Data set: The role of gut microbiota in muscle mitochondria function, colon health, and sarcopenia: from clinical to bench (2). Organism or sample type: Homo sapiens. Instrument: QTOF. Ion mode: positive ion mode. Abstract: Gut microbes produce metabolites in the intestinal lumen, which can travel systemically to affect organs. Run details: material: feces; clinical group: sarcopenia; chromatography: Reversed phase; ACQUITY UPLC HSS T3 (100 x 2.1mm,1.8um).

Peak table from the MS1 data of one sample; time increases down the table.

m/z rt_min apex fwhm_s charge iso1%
251.101 1.39 3.0e2 5 - -
494.209 1.40 6.9e2 6 - -
300.154 1.40 5.7e2 15 - -
179.964 1.40 5.3e2 23 - -
151.061 1.40 5.0e2 5 - -
416.156 1.40 4.1e2 27 - -
384.142 1.40 3.5e2 12 - -
259.078 1.40 3.3e2 5 - -
373.168 1.40 3.1e2 6 - -
217.104 1.40 2.6e2 2 - -
229.118 1.41 1.0e3 6 - -
389.202 1.41 8.8e2 20 - -
114.092 1.41 3.3e2 3 - -
312.119 1.42 7.1e2 4 - -
210.076 1.42 6.6e2 5 - -
188.128 1.42 4.1e2 3 - -
153.066 1.42 9.0e2 7 - -
190.143 1.42 7.5e2 4 - -
256.121 1.42 7.1e2 6 - -
283.078 1.42 4.9e2 22 - -
150.055 1.42 4.5e2 6 - -
168.063 1.43 9.2e2 5 - -
160.108 1.43 7.2e2 6 - -
267.097 1.43 6.8e2 6 - -
127.050 1.43 3.3e2 2 - -
369.149 1.44 6.3e2 8 - -
332.134 1.44 3.7e2 5 - -
159.076 1.44 3.6e2 7 - -
259.201 1.45 7.2e2 7 - -
146.081 1.45 5.7e2 4 - -
243.086 1.45 4.0e2 10 - -
91.055 1.45 3.0e2 4 - -
159.993 1.45 2.8e2 5 - -
171.982 1.45 2.7e2 10 - -
372.165 1.46 9.0e2 15 - -
225.122 1.46 6.0e2 6 - -
297.095 1.46 5.1e2 19 - -
204.087 1.46 3.6e2 5 - -
504.216 1.46 3.1e2 4 - -
185.129 1.47 6.7e2 5 - -
239.139 1.47 6.2e2 9 - -
226.069 1.47 4.2e2 6 - -
275.074 1.47 3.8e2 3 - -
261.095 1.47 3.5e2 5 - -
317.206 1.47 3.4e2 4 - -
178.986 1.47 3.4e2 5 - -
370.156 1.47 2.8e2 8 - -
87.925 1.47 2.5e2 5 - -
183.149 1.48 1.1e3 6 - -
112.087 1.48 8.2e2 6 - -
198.062 1.48 7.0e2 5 - -
359.094 1.48 6.1e2 5 - -
85.029 1.48 4.6e2 33 - -
430.170 1.48 4.6e2 12 - -
91.015 1.48 4.1e2 26 - -
330.165 1.48 3.8e2 8 - -
375.068 1.48 2.2e2 3 - -
95.061 1.49 1.0e3 6 - -
136.929 1.49 4.6e2 30 - -
230.149 1.49 3.7e2 6 - -
127.039 1.50 1.2e3 6 - -
152.057 1.50 1.1e3 6 - -
306.118 1.50 1.0e3 9 - -
259.176 1.50 7.0e2 12 - -
109.028 1.50 5.8e2 6 - -
177.948 1.50 5.7e2 31 - -
357.116 1.50 4.3e2 14 - -
282.144 1.50 3.8e2 5 - -
195.064 1.50 3.7e2 3 - -
285.155 1.50 3.6e2 4 - -
228.131 1.50 3.0e2 5 - -
224.128 1.51 9.3e2 7 - -
289.091 1.51 7.2e2 12 - -
254.102 1.51 6.3e2 6 - -
81.033 1.51 4.1e2 19 - -
283.138 1.51 3.1e2 6 - -
155.082 1.52 5.5e2 6 - -
97.029 1.52 3.2e2 5 - -
246.144 1.52 3.1e2 4 - -
146.154 1.52 2.8e2 3 - -
244.166 1.52 9.5e2 5 - -
253.118 1.52 5.3e2 20 - -
273.096 1.52 5.2e2 35 - -
230.186 1.52 3.7e2 4 - -
314.092 1.52 2.8e2 3 - -
240.130 1.52 2.6e2 3 - -
174.051 1.53 4.5e2 4 - -
283.983 1.53 3.9e2 2 - -
212.128 1.53 3.8e2 4 - -
335.159 1.54 9.4e2 7 - -
284.123 1.54 4.3e2 6 - -
246.996 1.54 4.1e2 3 - -
56.966 1.54 3.9e2 27 - -
265.116 1.54 3.1e2 4 - -
328.139 1.54 3.1e2 3 - -
205.969 1.55 7.6e2 4 - -
242.139 1.55 7.3e2 6 - -
287.972 1.55 3.2e2 3 - -
166.050 1.56 8.4e2 8 - -
245.186 1.56 5.4e2 6 - -
